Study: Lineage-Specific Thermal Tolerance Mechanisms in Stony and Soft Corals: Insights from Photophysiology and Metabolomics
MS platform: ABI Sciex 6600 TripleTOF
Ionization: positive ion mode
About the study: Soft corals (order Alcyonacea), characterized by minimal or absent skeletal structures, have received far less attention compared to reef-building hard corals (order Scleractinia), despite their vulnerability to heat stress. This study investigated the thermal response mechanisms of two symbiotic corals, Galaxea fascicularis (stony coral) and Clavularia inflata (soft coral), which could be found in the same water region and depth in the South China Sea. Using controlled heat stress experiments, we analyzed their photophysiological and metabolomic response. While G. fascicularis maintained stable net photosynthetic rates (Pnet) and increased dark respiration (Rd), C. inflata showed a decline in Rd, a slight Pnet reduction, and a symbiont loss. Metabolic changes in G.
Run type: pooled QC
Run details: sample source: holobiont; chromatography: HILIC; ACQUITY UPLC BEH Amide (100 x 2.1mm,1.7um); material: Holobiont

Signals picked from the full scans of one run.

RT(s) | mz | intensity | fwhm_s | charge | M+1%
314 | 163.073 | 3.1e6 | 7 | - | -
314 | 177.066 | 2.9e6 | 7 | - | -
314 | 384.176 | 2.3e6 | 5 | - | -
314 | 383.145 | 2.2e6 | 5 | - | -
314 | 549.219 | 2.1e6 | 4 | - | -
314 | 433.181 | 2.0e6 | 4 | - | -
314 | 297.185 | 1.6e6 | 4 | - | -
314 | 541.222 | 1.5e6 | 5 | - | -
314 | 160.111 | 1.3e6 | 5 | - | -
314 | 423.137 | 1.3e6 | 5 | - | -
314 | 447.197 | 1.3e6 | 7 | - | -
314 | 790.314 | 1.2e6 | 6 | - | -
314 | 233.113 | 1.1e6 | 3 | - | -
314 | 172.133 | 1.1e6 | 3 | - | -
315 | 212.128 | 7.1e6 | 4 | 1 | 18
315 | 165.058 | 5.3e6 | 4 | 1 | 12
315 | 116.071 | 3.5e6 | 10 | - | -
315 | 111.055 | 2.6e6 | 15 | - | -
315 | 203.102 | 2.3e6 | 5 | - | -
315 | 116.082 | 1.0e6 | 11 | - | -
316 | 83.060 | 8.7e6 | 21 | - | -
316 | 122.071 | 5.9e6 | 31 | - | -
316 | 99.055 | 5.8e6 | 45 | - | -
316 | 178.107 | 5.1e6 | 3 | - | -
316 | 95.060 | 4.1e6 | 38 | - | -
316 | 112.062 | 4.0e6 | 9 | - | -
316 | 108.056 | 3.8e6 | 20 | - | -
316 | 120.102 | 2.8e6 | 38 | - | -
316 | 192.102 | 2.0e6 | 4 | - | -
316 | 136.087 | 2.0e6 | 62 | - | -
316 | 117.066 | 1.6e6 | 7 | - | -
316 | 137.082 | 1.5e6 | 16 | - | -
316 | 154.061 | 1.3e6 | 21 | - | -
316 | 170.117 | 1.1e6 | 3 | - | -
316 | 125.071 | 7.3e6 | 3 | - | -
316 | 84.081 | 7.2e6 | 4 | - | -
316 | 120.056 | 2.3e6 | 17 | - | -
316 | 285.192 | 2.2e6 | 5 | - | -
316 | 247.004 | 1.6e6 | 12 | - | -
316 | 214.108 | 1.2e6 | 7 | - | -
317 | 189.123 | 5.4e6 | 3 | - | -
317 | 200.128 | 4.8e6 | 5 | - | -
317 | 256.154 | 2.7e6 | 3 | - | -
317 | 154.073 | 2.1e6 | 5 | - | -
317 | 262.981 | 1.5e6 | 16 | - | -
317 | 130.050 | 1.0e6 | 3 | - | -
317 | 393.297 | 1.0e6 | 7 | - | -
318 | 186.089 | 8.6e6 | 4 | - | -
318 | 225.123 | 6.7e6 | 3 | - | -
318 | 218.150 | 2.5e6 | 4 | - | -
318 | 149.063 | 2.1e6 | 3 | - | -
318 | 136.062 | 1.4e6 | 16 | - | -
318 | 141.102 | 1.3e6 | 4 | - | -
318 | 140.082 | 1.2e6 | 25 | - | -
318 | 201.114 | 1.1e6 | 5 | - | -
318 | 139.087 | 1.0e6 | 25 | - | -
318 | 202.083 | 1.0e6 | 6 | - | -
318 | 81.045 | 9.6e5 | 13 | - | -
318 | 216.098 | 1.1e7 | 4 | - | -
318 | 102.091 | 7.0e6 | 4 | - | -
318 | 224.059 | 4.8e6 | 3 | - | -
318 | 184.072 | 1.8e6 | 3 | - | -
318 | 342.171 | 1.5e6 | 5 | - | -
318 | 160.046 | 1.3e6 | 11 | - | -
319 | 101.079 | 1.1e7 | 2 | - | -
319 | 481.313 | 2.4e6 | 5 | - | -
319 | 127.087 | 1.2e6 | 12 | - | -
319 | 137.071 | 1.2e6 | 13 | - | -
320 | 198.053 | 4.5e6 | 6 | - | -
320 | 409.014 | 2.1e6 | 3 | - | -
320 | 184.094 | 2.1e6 | 3 | - | -
320 | 329.057 | 1.9e6 | 3 | - | -
320 | 246.056 | 1.6e6 | 3 | - | -
320 | 370.128 | 1.5e6 | 4 | - | -
320 | 215.104 | 1.1e6 | 17 | - | -
320 | 230.082 | 1.3e7 | 3 | 1 | 9
320 | 498.178 | 8.3e6 | 3 | 1 | 48
320 | 474.176 | 7.1e6 | 3 | 1 | 19
320 | 625.242 | 6.8e6 | 3 | 1 | 47
320 | 647.224 | 6.1e6 | 3 | - | -
320 | 480.182 | 6.0e6 | 4 | - | -
320 | 208.100 | 4.7e6 | 4 | 1 | 17
320 | 329.102 | 4.3e6 | 5 | - | -
320 | 329.119 | 4.0e6 | 4 | - | -
320 | 641.218 | 3.9e6 | 3 | - | -
320 | 496.145 | 3.7e6 | 3 | 1 | 29
320 | 502.148 | 3.7e6 | 3 | - | -
320 | 502.164 | 3.6e6 | 3 | - | -
320 | 149.027 | 3.1e6 | 3 | - | -
320 | 503.151 | 2.5e6 | 3 | - | -
320 | 198.112 | 2.5e6 | 4 | - | -
320 | 80.050 | 2.5e6 | 14 | - | -
320 | 663.201 | 2.4e6 | 3 | 1 | 52
320 | 504.146 | 1.9e6 | 3 | - | -
320 | 218.139 | 1.6e6 | 5 | - | -
320 | 514.156 | 1.3e6 | 3 | - | -
320 | 354.151 | 1.2e6 | 3 | - | -
320 | 438.128 | 1.2e6 | 3 | - | -
320 | 229.073 | 1.1e6 | 13 | - | -
321 | 98.097 | 1.1e7 | 5 | 1 | 13
321 | 190.045 | 7.5e6 | 7 | - | -
321 | 147.078 | 7.1e6 | 8 | - | -
321 | 303.155 | 5.9e6 | 4 | 1 | 22
321 | 351.101 | 5.0e6 | 4 | 1 | 27
321 | 351.083 | 4.4e6 | 5 | - | -
321 | 233.113 | 3.5e6 | 5 | - | -
321 | 183.149 | 2.1e6 | 5 | - | -
321 | 649.222 | 1.8e6 | 3 | - | -
321 | 481.169 | 1.6e6 | 3 | - | -
321 | 422.151 | 1.5e6 | 3 | - | -
321 | 101.073 | 1.5e6 | 7 | - | -
322 | 168.063 | 9.9e6 | 9 | 1 | 10
322 | 72.081 | 2.8e6 | 11 | - | -
322 | 219.097 | 2.2e6 | 12 | - | -
322 | 142.086 | 1.8e6 | 13 | - | -
322 | 301.139 | 1.7e6 | 5 | - | -
322 | 86.060 | 1.5e6 | 3 | - | -
322 | 289.139 | 1.5e6 | 6 | - | -
322 | 518.141 | 1.2e6 | 4 | - | -
322 | 118.086 | 7.9e6 | 9 | - | -
322 | 244.049 | 3.4e6 | 9 | - | -
322 | 98.060 | 3.2e6 | 22 | - | -
322 | 218.094 | 1.8e6 | 4 | - | -
322 | 85.076 | 1.6e6 | 31 | - | -
322 | 183.113 | 1.5e6 | 7 | - | -
322 | 258.149 | 1.5e6 | 3 | - | -
322 | 437.153 | 1.3e6 | 6 | - | -
322 | 165.113 | 1.3e6 | 23 | - | -
322 | 220.061 | 1.1e6 | 7 | - | -
323 | 196.133 | 1.1e7 | 5 | 1 | 12
323 | 132.077 | 7.7e6 | 4 | - | -
323 | 164.128 | 4.9e6 | 24 | - | -
323 | 423.137 | 2.1e6 | 8 | - | -
324 | 194.117 | 8.5e6 | 7 | 1 | 14
324 | 274.105 | 6.1e6 | 4 | 1 | 13
324 | 171.063 | 2.6e6 | 3 | - | -
324 | 226.074 | 1.9e6 | 3 | - | -
324 | 298.137 | 1.7e6 | 5 | - | -
324 | 340.123 | 1.5e6 | 4 | - | -
324 | 276.155 | 1.4e6 | 4 | - | -
324 | 266.031 | 1.4e6 | 12 | - | -
324 | 142.050 | 1.2e6 | 3 | - | -
325 | 118.086 | 9.0e6 | 7 | - | -
325 | 190.107 | 5.6e6 | 14 | 1 | 10
325 | 183.062 | 4.2e6 | 4 | - | -
325 | 237.146 | 1.4e6 | 3 | - | -
325 | 329.171 | 1.2e6 | 15 | - | -
325 | 205.044 | 9.9e5 | 3 | - | -
325 | 96.044 | 9.9e5 | 31 | - | -
326 | 254.161 | 4.0e6 | 9 | 1 | 15
326 | 160.107 | 3.1e6 | 5 | - | -
326 | 201.087 | 1.9e6 | 19 | - | -
326 | 201.123 | 1.8e6 | 5 | - | -
326 | 182.092 | 1.8e6 | 17 | - | -
326 | 126.077 | 8.1e6 | 15 | - | -
326 | 148.043 | 7.2e6 | 5 | - | -
326 | 291.130 | 6.7e6 | 9 | 1 | 13
327 | 83.060 | 8.1e6 | 11 | - | -
327 | 76.076 | 5.1e6 | 5 | - | -
327 | 112.062 | 3.3e6 | 7 | - | -
327 | 244.166 | 2.3e6 | 5 | - | -
327 | 272.035 | 1.4e6 | 12 | - | -
328 | 160.133 | 3.7e6 | 4 | - | -
328 | 306.155 | 2.7e6 | 5 | - | -
328 | 377.138 | 2.0e6 | 9 | - | -
328 | 114.103 | 1.6e6 | 20 | - | -
328 | 311.182 | 1.2e6 | 5 | - | -
328 | 152.074 | 8.1e6 | 3 | - | -
328 | 114.091 | 7.7e6 | 5 | - | -
328 | 182.117 | 3.4e6 | 9 | - | -
328 | 183.076 | 2.7e6 | 5 | - | -
328 | 135.067 | 2.5e6 | 27 | - | -
328 | 215.139 | 1.3e6 | 5 | - | -
328 | 258.108 | 1.0e6 | 7 | - | -
329 | 196.097 | 1.9e6 | 4 | - | -
330 | 117.055 | 1.1e7 | 4 | - | -
330 | 177.126 | 8.6e6 | 4 | - | -
330 | 85.028 | 6.9e6 | 4 | - | -
330 | 173.092 | 5.6e6 | 5 | - | -
330 | 292.114 | 4.2e6 | 6 | - | -
330 | 181.097 | 1.7e6 | 7 | - | -
330 | 252.144 | 1.7e6 | 3 | - | -
330 | 208.118 | 1.0e6 | 25 | - | -
330 | 71.050 | 1.0e6 | 3 | - | -
330 | 86.060 | 1.9e6 | 18 | - | -
330 | 229.168 | 1.5e6 | 4 | - | -
331 | 143.082 | 9.6e6 | 3 | - | -
331 | 175.108 | 3.1e6 | 5 | - | -
331 | 258.145 | 2.2e6 | 5 | - | -
331 | 123.067 | 1.4e6 | 19 | - | -
331 | 177.077 | 1.1e6 | 27 | - | -
331 | 230.140 | 9.9e5 | 12 | - | -
331 | 96.081 | 9.6e5 | 21 | - | -
332 | 104.071 | 2.9e6 | 5 | - | -
332 | 127.073 | 1.6e6 | 44 | - | -
332 | 141.066 | 1.5e6 | 7 | - | -
332 | 158.081 | 1.3e6 | 13 | - | -
332 | 206.113 | 1.1e6 | 12 | - | -
332 | 158.071 | 1.0e6 | 27 | - | -
332 | 118.086 | 6.7e6 | 3 | - | -
332 | 232.110 | 3.0e6 | 5 | - | -
332 | 384.176 | 1.2e6 | 5 | - | -
332 | 397.160 | 1.0e6 | 9 | - | -
332 | 400.171 | 1.0e6 | 7 | - | -
333 | 365.105 | 8.9e6 | 3 | 1 | 17
333 | 131.082 | 5.2e6 | 24 | - | -
333 | 102.066 | 2.3e6 | 12 | - | -
333 | 163.098 | 2.3e6 | 59 | - | -
333 | 234.121 | 2.2e6 | 4 | - | -
333 | 186.077 | 1.9e6 | 12 | - | -
333 | 174.077 | 1.5e6 | 15 | - | -
333 | 162.088 | 1.3e6 | 12 | - | -
333 | 214.155 | 1.1e6 | 6 | - | -
334 | 172.133 | 9.8e6 | 5 | - | -
334 | 126.077 | 8.2e6 | 7 | - | -
334 | 120.066 | 8.0e6 | 4 | - | -
334 | 98.071 | 6.6e6 | 42 | - | -
334 | 162.067 | 3.9e6 | 8 | - | -
334 | 162.085 | 3.2e6 | 7 | - | -
334 | 162.084 | 3.0e6 | 13 | - | -
334 | 212.139 | 2.8e6 | 5 | - | -
334 | 381.079 | 2.1e6 | 4 | - | -
334 | 162.069 | 1.8e6 | 7 | - | -
334 | 159.067 | 1.2e6 | 24 | - | -
334 | 127.062 | 1.0e6 | 7 | - | -
334 | 110.060 | 9.6e5 | 27 | - | -
334 | 110.071 | 5.5e6 | 41 | - | -
334 | 122.071 | 5.2e6 | 8 | - | -
334 | 101.071 | 4.6e6 | 36 | - | -
334 | 96.056 | 4.6e6 | 18 | - | -
334 | 112.062 | 3.7e6 | 9 | - | -
334 | 108.056 | 3.4e6 | 7 | - | -
334 | 129.066 | 3.2e6 | 4 | - | -
334 | 230.114 | 2.2e6 | 3 | - | -
334 | 150.077 | 2.1e6 | 23 | - | -
334 | 138.066 | 1.4e6 | 31 | - | -
334 | 177.088 | 1.3e6 | 16 | - | -
334 | 85.051 | 1.1e6 | 25 | - | -
334 | 152.082 | 1.1e6 | 31 | - | -
334 | 213.113 | 1.0e6 | 27 | - | -
335 | 250.095 | 1.0e7 | 4 | - | -
335 | 114.091 | 7.0e6 | 17 | - | -
335 | 99.055 | 5.6e6 | 9 | - | -
335 | 248.139 | 2.9e6 | 7 | - | -
335 | 439.111 | 2.3e6 | 7 | - | -
335 | 145.108 | 1.5e6 | 6 | - | -
336 | 288.131 | 6.5e6 | 4 | - | -
336 | 344.218 | 3.8e6 | 4 | 1 | 18
336 | 111.055 | 2.5e6 | 31 | - | -
336 | 244.142 | 2.4e6 | 4 | - | -
336 | 75.789 | 2.1e6 | 3 | - | -
336 | 99.067 | 1.9e6 | 15 | - | -
336 | 453.127 | 1.6e6 | 5 | - | -
336 | 126.066 | 1.3e6 | 38 | - | -
336 | 146.980 | 1.3e6 | 21 | - | -
336 | 295.153 | 1.2e6 | 7 | - | -
336 | 186.100 | 1.2e6 | 3 | - | -
336 | 285.145 | 1.1e6 | 5 | - | -
336 | 123.055 | 1.0e6 | 13 | - | -
336 | 168.077 | 9.9e5 | 6 | - | -
336 | 170.118 | 1.2e7 | 4 | 1 | 13
336 | 83.060 | 7.2e6 | 7 | - | -
336 | 131.129 | 5.2e6 | 19 | - | -
336 | 341.110 | 3.1e6 | 3 | - | -
336 | 172.097 | 2.3e6 | 4 | - | -
336 | 243.098 | 2.1e6 | 5 | - | -
336 | 199.108 | 2.1e6 | 4 | - | -
336 | 221.993 | 1.5e6 | 5 | - | -
336 | 119.060 | 9.6e5 | 7 | - | -
337 | 205.137 | 2.9e6 | 18 | - | -
337 | 97.040 | 1.1e6 | 29 | - | -
338 | 102.091 | 3.8e6 | 10 | - | -
338 | 186.112 | 3.1e6 | 9 | - | -
338 | 217.154 | 2.8e6 | 5 | - | -
338 | 85.040 | 1.8e6 | 26 | - | -
338 | 187.144 | 1.2e6 | 4 | - | -
338 | 193.120 | 1.1e6 | 4 | - | -
338 | 606.224 | 1.1e6 | 3 | - | -
339 | 627.153 | 7.5e6 | 4 | 1 | 29
339 | 201.123 | 6.9e6 | 3 | - | -
339 | 198.089 | 1.1e6 | 3 | - | -
340 | 198.112 | 8.5e6 | 4 | 1 | 12
340 | 314.787 | 6.0e6 | 9 | - | -
340 | 182.118 | 3.2e6 | 5 | 1 | 11
340 | 454.698 | 2.2e6 | 7 | - | -
340 | 372.752 | 2.0e6 | 7 | - | -
340 | 228.123 | 1.5e6 | 4 | - | -
340 | 214.108 | 1.4e6 | 9 | - | -
340 | 199.056 | 1.3e6 | 12 | - | -
341 | 94.930 | 1.4e7 | 5 | - | -
341 | 176.092 | 7.6e6 | 5 | 1 | 7
341 | 370.754 | 4.3e6 | 7 | - | -
341 | 452.700 | 4.0e6 | 8 | - | -
341 | 96.928 | 2.2e6 | 7 | - | -
341 | 590.612 | 2.2e6 | 7 | - | -
341 | 200.051 | 1.5e6 | 11 | - | -
341 | 510.664 | 1.4e6 | 7 | - | -
341 | 550.676 | 1.2e6 | 8 | - | -
341 | 103.050 | 1.2e6 | 29 | - | -
341 | 646.578 | 9.9e5 | 6 | - | -
342 | 90.055 | 6.8e6 | 5 | - | -
342 | 289.139 | 6.5e6 | 5 | 1 | 14
342 | 316.785 | 2.1e6 | 9 | - | -
342 | 508.666 | 2.1e6 | 7 | - | -
342 | 412.764 | 1.9e6 | 7 | - | -
342 | 130.098 | 1.4e6 | 10 | - | -
342 | 157.097 | 1.3e6 | 5 | - | -
342 | 606.643 | 1.0e6 | 7 | - | -
342 | 232.110 | 1.5e7 | 5 | 1 | 14
342 | 171.076 | 4.8e6 | 17 | - | -
342 | 114.066 | 2.1e6 | 9 | - | -
342 | 133.074 | 2.1e6 | 3 | - | -
342 | 251.123 | 1.5e6 | 3 | - | -
342 | 592.610 | 1.4e6 | 7 | - | -
343 | 121.089 | 5.2e6 | 2 | 1 | 16
343 | 227.139 | 1.7e6 | 3 | - | -
343 | 215.139 | 1.2e6 | 3 | - | -
344 | 135.047 | 1.4e7 | 4 | 1 | 10
344 | 210.112 | 1.6e6 | 6 | - | -
344 | 338.126 | 1.1e6 | 7 | - | -
344 | 121.089 | 1.0e7 | 3 | 1 | 8
344 | 212.128 | 3.2e6 | 5 | - | -
344 | 120.081 | 2.1e6 | 3 | - | -
344 | 197.129 | 2.1e6 | 4 | - | -
344 | 106.065 | 1.5e6 | 3 | - | -
345 | 82.065 | 5.1e6 | 5 | - | -
345 | 167.083 | 4.4e6 | 3 | - | -
345 | 540.219 | 3.5e6 | 3 | 1 | 23
345 | 148.076 | 3.1e6 | 4 | - | -
345 | 578.175 | 2.3e6 | 8 | 1 | 21
345 | 415.171 | 2.1e6 | 3 | - | -
345 | 182.058 | 2.0e6 | 5 | - | -
345 | 703.222 | 1.8e6 | 7 | 1 | 42
345 | 85.076 | 1.7e6 | 44 | - | -
345 | 298.813 | 1.6e6 | 7 | - | -
345 | 140.093 | 1.4e6 | 15 | - | -
345 | 717.238 | 1.4e6 | 4 | - | -
345 | 679.282 | 1.3e6 | 9 | - | -
345 | 549.219 | 1.2e6 | 5 | - | -
345 | 272.160 | 1.2e6 | 3 | - | -
345 | 107.073 | 1.1e6 | 3 | - | -
345 | 433.181 | 1.0e6 | 4 | - | -
345 | 276.155 | 1.0e6 | 3 | - | -
345 | 592.190 | 9.6e5 | 10 | - | -
345 | 347.208 | 1.9e6 | 7 | - | -
345 | 244.129 | 1.7e6 | 5 | - | -
345 | 177.114 | 1.1e6 | 22 | - | -
345 | 397.160 | 1.1e6 | 4 | - | -
346 | 184.133 | 2.9e6 | 5 | - | -
346 | 186.123 | 1.6e6 | 5 | - | -
346 | 186.087 | 1.5e6 | 3 | - | -
346 | 292.139 | 1.4e6 | 3 | - | -
346 | 142.086 | 1.3e6 | 5 | - | -
346 | 354.780 | 1.0e6 | 10 | - | -
347 | 226.119 | 6.0e6 | 3 | - | -
347 | 182.117 | 5.0e6 | 3 | - | -
347 | 278.952 | 2.9e6 | 15 | - | -
347 | 376.929 | 2.2e6 | 15 | - | -
347 | 196.097 | 1.8e6 | 5 | - | -
347 | 190.144 | 1.6e6 | 5 | - | -
348 | 102.091 | 9.6e6 | 2 | - | -
348 | 170.058 | 9.3e6 | 3 | - | -
348 | 179.074 | 6.7e6 | 5 | - | -
348 | 117.055 | 4.2e6 | 5 | - | -
348 | 160.901 | 3.4e6 | 19 | - | -
349 | 196.133 | 1.6e6 | 4 | - | -
349 | 209.103 | 1.3e6 | 5 | - | -
350 | 163.110 | 1.1e7 | 3 | - | -
350 | 85.028 | 8.2e6 | 5 | - | -
350 | 170.118 | 2.3e6 | 3 | - | -
350 | 200.068 | 1.8e6 | 4 | - | -
351 | 101.035 | 1.7e6 | 44 | - | -
351 | 107.073 | 4.2e6 | 5 | - | -
351 | 203.139 | 4.0e6 | 3 | - | -
352 | 174.135 | 2.6e6 | 5 | - | -
352 | 112.087 | 1.9e6 | 17 | - | -
353 | 227.102 | 6.4e6 | 5 | - | -
353 | 124.087 | 4.3e6 | 71 | - | -
353 | 183.076 | 3.5e6 | 5 | - | -
353 | 164.081 | 1.5e6 | 13 | - | -
353 | 184.084 | 7.2e6 | 4 | - | -
353 | 185.092 | 6.8e6 | 5 | - | -
353 | 199.107 | 5.8e6 | 5 | - | -
353 | 209.092 | 5.7e6 | 4 | - | -
353 | 197.092 | 3.7e6 | 4 | - | -
353 | 267.095 | 3.7e6 | 5 | - | -
353 | 199.071 | 3.4e6 | 5 | - | -
353 | 137.071 | 2.5e6 | 3 | - | -
353 | 163.087 | 2.5e6 | 4 | - | -
353 | 149.071 | 1.9e6 | 4 | - | -
353 | 217.118 | 1.8e6 | 7 | - | -
353 | 155.081 | 1.5e6 | 7 | - | -
353 | 190.118 | 1.3e6 | 26 | - | -
354 | 161.063 | 1.2e7 | 3 | - | -
354 | 274.123 | 2.1e6 | 3 | - | -
354 | 148.087 | 2.0e6 | 30 | - | -
355 | 159.076 | 1.2e7 | 4 | - | -
355 | 126.077 | 7.0e6 | 15 | - | -
355 | 160.133 | 4.2e6 | 3 | - | -
355 | 195.076 | 2.4e6 | 3 | - | -
